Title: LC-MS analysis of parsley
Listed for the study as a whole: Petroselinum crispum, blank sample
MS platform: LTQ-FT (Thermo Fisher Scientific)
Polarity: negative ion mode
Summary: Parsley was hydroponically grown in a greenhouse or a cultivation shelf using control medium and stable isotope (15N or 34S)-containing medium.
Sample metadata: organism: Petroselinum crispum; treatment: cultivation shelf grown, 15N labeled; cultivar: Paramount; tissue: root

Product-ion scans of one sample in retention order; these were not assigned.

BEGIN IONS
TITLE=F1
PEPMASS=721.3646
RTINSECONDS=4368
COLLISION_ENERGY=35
675.2392 100
397.1851 14
391.4136 7
558.2084 6
625.5269 6
593.3099 6
685.5661 5
698.5034 5
703.3260 5
341.4037 4
256.1716 4
629.9969 4
700.9709 4
435.0350 3
661.5519 3
470.5565 3
626.3007 2
465.3262 2
END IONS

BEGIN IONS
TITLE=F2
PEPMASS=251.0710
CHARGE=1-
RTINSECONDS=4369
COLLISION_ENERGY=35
223.1910 100
208.0549 81
224.1439 62
209.0580 57
207.1589 55
222.0742 42
206.0000 18
210.1658 9
192.9320 6
210.9720 6
168.9842 5
150.0445 5
225.2384 4
194.0719 4
184.1156 4
238.2080 3
117.0289 3
END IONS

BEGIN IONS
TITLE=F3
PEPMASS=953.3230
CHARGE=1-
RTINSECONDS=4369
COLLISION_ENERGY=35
777.2158 100
935.2737 100
757.4244 60
597.3111 46
801.3316 46
815.2543 36
756.1531 32
905.3217 32
771.3852 30
755.3520 25
625.4080 20
917.4425 19
909.4924 19
623.4570 18
833.2045 17
759.3655 16
811.0145 15
741.3275 13
END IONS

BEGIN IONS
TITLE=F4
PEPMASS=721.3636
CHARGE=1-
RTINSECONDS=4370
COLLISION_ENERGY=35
675.1712 100
397.2930 24
469.3038 19
391.4399 9
703.5198 9
415.1320 7
625.5906 6
468.1811 5
609.5464 4
483.5458 4
392.0446 4
660.5234 4
677.5253 4
675.9554 4
388.8799 2
695.6708 2
685.5020 2
462.9724 2
END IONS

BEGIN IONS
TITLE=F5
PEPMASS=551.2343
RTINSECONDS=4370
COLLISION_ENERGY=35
309.0792 100
291.1036 82
256.9578 70
506.9833 65
533.2117 45
501.4576 29
519.4311 25
343.2269 23
515.3551 21
509.4495 20
398.2010 18
433.3226 16
505.5185 16
403.4085 16
517.3141 16
504.5773 15
451.2590 15
392.4663 14
END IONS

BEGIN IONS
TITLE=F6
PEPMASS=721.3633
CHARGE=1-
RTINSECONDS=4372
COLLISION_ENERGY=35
675.2840 100
397.2092 10
255.2555 8
469.2717 7
685.4200 6
391.3348 5
616.8475 4
677.4828 4
415.3936 3
430.9189 3
702.3801 3
465.5685 3
473.1546 2
END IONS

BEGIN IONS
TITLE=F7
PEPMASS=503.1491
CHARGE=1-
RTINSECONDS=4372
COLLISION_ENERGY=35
252.0532 100
251.0748 68
295.2039 46
458.2502 41
485.3258 31
468.2744 28
457.2467 24
383.3347 21
486.2351 19
460.2943 19
459.2824 17
441.3202 16
311.1131 15
465.9055 11
489.1812 10
369.2025 9
430.2391 9
415.9565 9
END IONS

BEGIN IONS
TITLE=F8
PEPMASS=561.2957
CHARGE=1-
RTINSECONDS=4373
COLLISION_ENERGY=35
501.3523 100
543.1528 3
END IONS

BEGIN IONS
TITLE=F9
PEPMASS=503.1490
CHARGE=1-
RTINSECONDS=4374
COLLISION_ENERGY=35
251.1770 100
295.2203 18
488.2839 18
383.0556 11
485.4899 6
339.2285 6
489.1258 5
475.2299 5
457.3172 4
419.3864 4
418.2923 4
473.3788 3
456.4336 3
365.7588 3
467.4673 2
355.3496 2
413.5039 2
466.0870 2
END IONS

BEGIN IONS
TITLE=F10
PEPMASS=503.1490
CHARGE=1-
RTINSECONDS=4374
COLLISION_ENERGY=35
251.1081 100
252.0591 87
488.2171 35
382.9121 30
295.2983 22
485.6568 22
489.3100 21
486.3905 20
457.6689 17
460.2670 12
340.2179 12
458.2894 12
384.3683 12
495.2534 11
466.0588 10
474.2412 9
468.0893 8
459.4075 8
END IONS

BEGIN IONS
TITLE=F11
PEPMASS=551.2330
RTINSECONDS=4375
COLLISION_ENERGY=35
309.0355 100
291.1742 39
532.9526 22
257.1204 21
507.4231 20
547.7167 19
505.3352 17
389.4425 15
273.1244 11
337.3212 9
506.1265 9
501.5169 8
397.1153 8
536.3854 8
521.6574 8
425.0626 8
504.0487 8
455.3457 8
END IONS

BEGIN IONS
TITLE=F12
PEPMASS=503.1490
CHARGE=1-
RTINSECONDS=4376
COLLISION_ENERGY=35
252.1579 100
251.0570 87
488.2915 40
489.2644 32
295.1437 28
486.1737 21
384.1391 18
296.2642 15
457.2196 14
457.9536 11
468.2071 11
339.4031 11
461.3653 8
340.2789 8
485.4429 7
414.3142 7
366.4284 7
466.3929 7
END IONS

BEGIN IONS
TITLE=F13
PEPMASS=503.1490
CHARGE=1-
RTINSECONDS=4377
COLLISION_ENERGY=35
251.2202 100
253.1424 80
486.5584 71
487.4810 65
252.2423 59
458.8368 54
445.2898 47
490.2404 37
461.2371 30
491.2536 30
433.4565 26
460.4837 24
447.9856 22
477.4024 21
247.8380 20
295.9756 20
437.2692 19
367.2787 16
END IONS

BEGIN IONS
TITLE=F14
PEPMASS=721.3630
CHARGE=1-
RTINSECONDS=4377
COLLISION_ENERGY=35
676.2731 100
675.1641 78
469.3129 23
470.3332 17
397.2291 17
415.2565 9
465.2441 9
391.3322 8
686.3077 7
626.0626 6
468.0835 6
433.1570 6
558.3292 5
704.3940 5
397.9208 5
251.1768 5
471.1503 5
573.8688 4
END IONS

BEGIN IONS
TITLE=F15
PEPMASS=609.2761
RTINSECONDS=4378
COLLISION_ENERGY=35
367.2470 100
349.1437 38
591.2862 31
315.1161 18
565.4020 16
335.3594 12
187.0652 10
575.3700 9
366.2281 8
271.2424 7
557.4540 6
429.4747 5
297.2732 5
513.0386 5
592.0186 4
493.3753 4
314.3417 4
494.7534 4
END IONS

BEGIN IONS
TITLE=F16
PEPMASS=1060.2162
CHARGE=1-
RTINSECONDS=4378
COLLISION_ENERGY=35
809.2360 100
END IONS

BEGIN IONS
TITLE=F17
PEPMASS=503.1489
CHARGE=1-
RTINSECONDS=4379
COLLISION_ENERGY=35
490.1700 100
251.1219 41
461.4380 38
458.8193 35
252.1106 26
253.8591 25
423.4666 19
469.6873 19
252.8987 15
488.8990 13
471.5359 11
216.8965 11
384.1680 10
449.3231 10
437.1940 10
488.0975 9
350.7385 8
218.0394 8
END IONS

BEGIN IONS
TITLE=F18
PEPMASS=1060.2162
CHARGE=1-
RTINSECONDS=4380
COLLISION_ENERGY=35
809.2819 100
810.2427 53
END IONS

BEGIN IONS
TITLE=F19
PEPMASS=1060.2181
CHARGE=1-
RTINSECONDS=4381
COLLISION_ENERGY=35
809.2499 100
END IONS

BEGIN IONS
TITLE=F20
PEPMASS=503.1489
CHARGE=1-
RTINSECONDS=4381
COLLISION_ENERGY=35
253.1146 100
490.3094 91
251.2891 81
252.1080 70
461.4423 59
323.3018 47
281.3162 43
459.0764 38
469.2789 37
487.2650 30
443.5337 28
385.2509 24
393.4265 23
462.3550 23
441.0010 21
417.1524 19
392.3788 18
471.3933 18
END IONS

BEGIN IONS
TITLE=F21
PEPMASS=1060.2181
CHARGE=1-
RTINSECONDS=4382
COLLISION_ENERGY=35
809.3083 100
810.2599 52
END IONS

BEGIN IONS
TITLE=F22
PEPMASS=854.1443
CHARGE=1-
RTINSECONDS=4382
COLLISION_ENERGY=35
809.2435 100
603.1405 76
558.1960 42
559.1777 33
810.3484 2
END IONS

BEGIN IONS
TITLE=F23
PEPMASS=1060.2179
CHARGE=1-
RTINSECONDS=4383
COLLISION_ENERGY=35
809.2291 100
END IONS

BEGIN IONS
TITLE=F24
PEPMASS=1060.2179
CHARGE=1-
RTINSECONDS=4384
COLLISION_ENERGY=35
809.2822 100
810.2843 57
END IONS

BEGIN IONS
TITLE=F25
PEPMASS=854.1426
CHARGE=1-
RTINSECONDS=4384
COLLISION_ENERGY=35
809.1904 100
603.0810 74
558.3231 41
559.2457 29
810.2321 4
557.5348 3
END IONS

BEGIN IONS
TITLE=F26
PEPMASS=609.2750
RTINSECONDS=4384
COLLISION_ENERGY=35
367.2130 100
349.1176 60
315.3240 31
591.3589 26
297.2133 20
565.3430 17
531.1129 10
429.4353 10
575.5300 9
348.3645 9
333.2632 8
187.0869 8
271.2862 8
491.3428 7
557.3644 7
590.5673 6
314.1646 6
265.3081 5
END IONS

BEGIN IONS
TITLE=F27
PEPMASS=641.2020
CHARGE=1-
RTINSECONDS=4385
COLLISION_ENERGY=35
503.2332 100
521.1774 10
459.3117 2
477.3250 2
END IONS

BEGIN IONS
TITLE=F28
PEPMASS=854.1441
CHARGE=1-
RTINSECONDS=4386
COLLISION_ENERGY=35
809.2283 100
603.1017 75
558.2414 38
559.2921 33
810.2972 4
557.5463 3
END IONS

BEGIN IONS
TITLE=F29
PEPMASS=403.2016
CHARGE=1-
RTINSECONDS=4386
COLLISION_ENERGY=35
359.2669 100
275.2241 4
203.2529 3
255.1608 3
273.1821 3
341.3386 2
END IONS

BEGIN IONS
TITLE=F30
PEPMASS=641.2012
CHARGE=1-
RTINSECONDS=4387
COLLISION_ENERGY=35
503.3407 100
521.1196 7
477.2054 2
459.1600 2
END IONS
